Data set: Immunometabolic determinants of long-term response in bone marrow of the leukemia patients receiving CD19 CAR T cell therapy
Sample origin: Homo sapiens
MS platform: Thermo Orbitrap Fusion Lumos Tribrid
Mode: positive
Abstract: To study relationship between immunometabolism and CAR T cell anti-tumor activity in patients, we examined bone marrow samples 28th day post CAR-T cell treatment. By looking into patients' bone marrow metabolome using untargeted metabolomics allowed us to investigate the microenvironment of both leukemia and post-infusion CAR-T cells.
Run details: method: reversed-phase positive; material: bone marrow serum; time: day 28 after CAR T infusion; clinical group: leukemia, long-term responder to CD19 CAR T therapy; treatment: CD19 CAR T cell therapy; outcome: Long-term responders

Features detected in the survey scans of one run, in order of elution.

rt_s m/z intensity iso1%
424 162.998 3.2e6 -
424 793.408 6.3e5 126
425 125.986 1.4e6 -
425 128.951 1.2e6 -
425 122.096 6.2e5 -
425 126.136 8.9e5 -
426 273.167 2.0e6 -
426 227.076 1.8e6 -
426 959.122 1.3e6 -
426 251.185 1.1e6 15
426 705.243 9.7e5 -
426 206.081 6.5e5 -
426 709.776 5.4e6 72
426 725.242 3.5e6 130
426 729.750 2.0e6 85
426 799.102 1.9e6 104
426 798.935 1.6e6 122
426 460.153 1.5e6 -
426 330.228 1.5e6 -
426 1413.590 1.3e6 73
426 958.922 1.2e6 -
426 720.744 1.1e6 116
426 720.770 1.1e6 80
426 958.721 1.0e6 -
426 178.288 9.4e5 -
426 958.521 9.0e5 69
426 1418.544 8.7e5 92
426 959.322 8.5e5 -
426 728.749 8.1e5 81
426 654.263 6.7e5 122
426 736.734 5.9e5 56
426 707.299 5.7e5 93
427 123.080 9.0e5 -
428 430.301 7.8e5 25
428 197.154 6.7e5 -
428 167.107 6.2e5 -
428 211.133 6.8e5 -
428 271.115 6.2e5 -
429 301.118 2.5e6 16
429 797.369 2.3e6 53
429 797.119 1.6e6 120
429 319.129 1.2e6 19
429 1026.476 9.7e5 -
429 283.108 6.9e5 -
429 178.290 6.7e5 -
429 113.964 2.0e6 -
429 228.232 6.9e5 -
429 178.287 6.0e5 -
430 218.212 1.5e6 -
430 329.157 6.9e5 -
431 302.102 1.8e6 15
432 770.040 7.0e5 -
432 861.909 9.3e5 71
432 862.160 9.1e5 -
432 474.327 7.1e5 22
433 689.730 6.8e5 -
433 638.725 3.8e6 62
433 650.715 2.6e6 68
433 646.710 2.4e6 54
433 646.208 1.8e6 -
433 1255.521 1.4e6 65
433 1260.476 1.2e6 76
433 630.738 1.0e6 91
433 145.035 8.5e5 -
435 529.094 1.8e6 -
435 160.087 9.8e5 -
435 156.011 9.6e5 -
435 190.098 9.2e5 -
435 747.043 8.7e5 140
435 292.016 7.6e5 -
435 311.165 7.2e5 -
435 115.964 7.1e5 -
435 108.044 7.0e5 -
435 299.117 6.7e5 -
436 144.175 1.3e6 -
436 274.165 1.2e6 -
436 587.287 1.0e6 -
436 234.207 9.5e5 -
436 271.172 9.0e5 20
436 279.120 5.9e5 -
436 518.353 5.8e5 -
436 139.988 8.3e5 -
436 195.138 7.6e5 -
436 1182.563 6.3e5 -
437 269.157 6.7e5 -
439 432.202 5.3e6 -
439 224.063 3.4e6 -
439 301.118 1.7e6 -
439 302.103 1.6e6 -
439 319.129 6.8e5 -
440 400.291 6.4e5 -
441 167.085 1.8e6 -
442 310.202 2.0e6 -
443 185.115 2.7e6 -
444 271.173 8.4e5 -
444 123.080 5.8e5 -
445 333.145 3.7e6 -
447 756.449 5.2e6 -
447 722.019 3.6e6 -
447 934.613 2.1e6 -
447 992.213 1.8e6 -
447 690.758 1.4e6 -
447 835.710 1.3e6 -
448 1058.624 5.2e6 -
448 1058.558 5.0e6 -
448 882.132 4.7e6 99
448 1058.691 4.7e6 -
448 1058.424 4.4e6 135
448 992.273 4.4e6 77
448 1134.024 4.4e6 -
448 1058.827 4.2e6 -
448 933.963 4.0e6 -
448 722.065 4.0e6 -
448 756.305 3.7e6 85
448 722.203 3.7e6 -
448 882.744 3.6e6 -
448 1058.961 3.3e6 -
448 836.232 3.3e6 -
448 1221.410 3.2e6 -
448 722.339 3.2e6 -
448 836.337 3.2e6 -
448 1221.259 3.2e6 -
448 793.970 2.5e6 92
448 756.258 2.4e6 155
448 1134.098 2.4e6 -
448 992.838 2.3e6 -
448 796.421 1.9e6 -
448 933.904 1.7e6 -
448 1134.168 4.5e6 -
448 1058.491 4.5e6 -
448 934.022 4.2e6 -
448 756.401 4.2e6 90
448 1134.313 3.7e6 -
448 934.494 3.6e6 -
448 835.758 3.5e6 -
448 722.156 2.0e6 -
448 1134.456 1.8e6 -
448 1134.384 1.7e6 -
449 756.544 3.6e6 -
449 989.835 1.5e6 -
450 310.202 4.9e6 -
451 804.809 5.3e6 -
451 830.323 4.9e6 -
451 919.638 4.4e6 -
451 919.781 4.3e6 -
451 663.759 4.0e6 -
451 920.067 3.9e6 -
451 1105.761 3.7e6 151
451 715.609 3.0e6 -
451 829.321 2.9e6 -
451 919.495 2.8e6 -
452 804.935 5.3e6 -
452 805.185 5.1e6 -
452 1105.927 4.9e6 -
452 919.924 4.7e6 -
452 603.691 3.8e6 -
452 715.498 3.1e6 -
452 715.721 3.0e6 -
452 804.684 2.9e6 -
452 603.782 2.7e6 -
452 920.210 2.6e6 -
452 947.651 2.6e6 -
452 849.954 2.1e6 -
452 850.079 2.0e6 -
452 1106.594 1.8e6 -
452 974.700 5.2e6 -
452 942.855 4.8e6 101
452 1106.261 3.5e6 -
452 1253.040 3.3e6 -
452 1253.329 3.2e6 -
452 737.287 2.9e6 -
452 1096.914 2.9e6 -
452 1253.470 2.8e6 -
452 1065.843 2.7e6 -
452 1252.898 2.7e6 -
452 603.873 2.5e6 -
452 1198.570 2.1e6 138
452 1169.439 1.8e6 -
452 1199.322 1.8e6 -
452 1045.947 1.7e6 -
452 755.627 1.4e6 -
452 663.659 1.1e6 -
452 603.509 9.6e5 -
453 1346.214 5.4e6 -
453 1096.411 5.2e6 -
453 1096.287 4.4e6 119
453 974.812 4.1e6 -
453 1198.822 4.0e6 -
453 974.924 3.8e6 -
453 1198.947 3.8e6 -
453 1169.684 3.4e6 -
453 1039.944 3.3e6 -
453 1096.160 3.0e6 192
453 1177.939 3.0e6 -
453 1183.935 2.9e6 -
453 1252.756 2.3e6 -
453 1169.560 2.3e6 -
453 130.965 2.3e6 -
453 1065.952 2.2e6 -
453 975.146 2.1e6 -
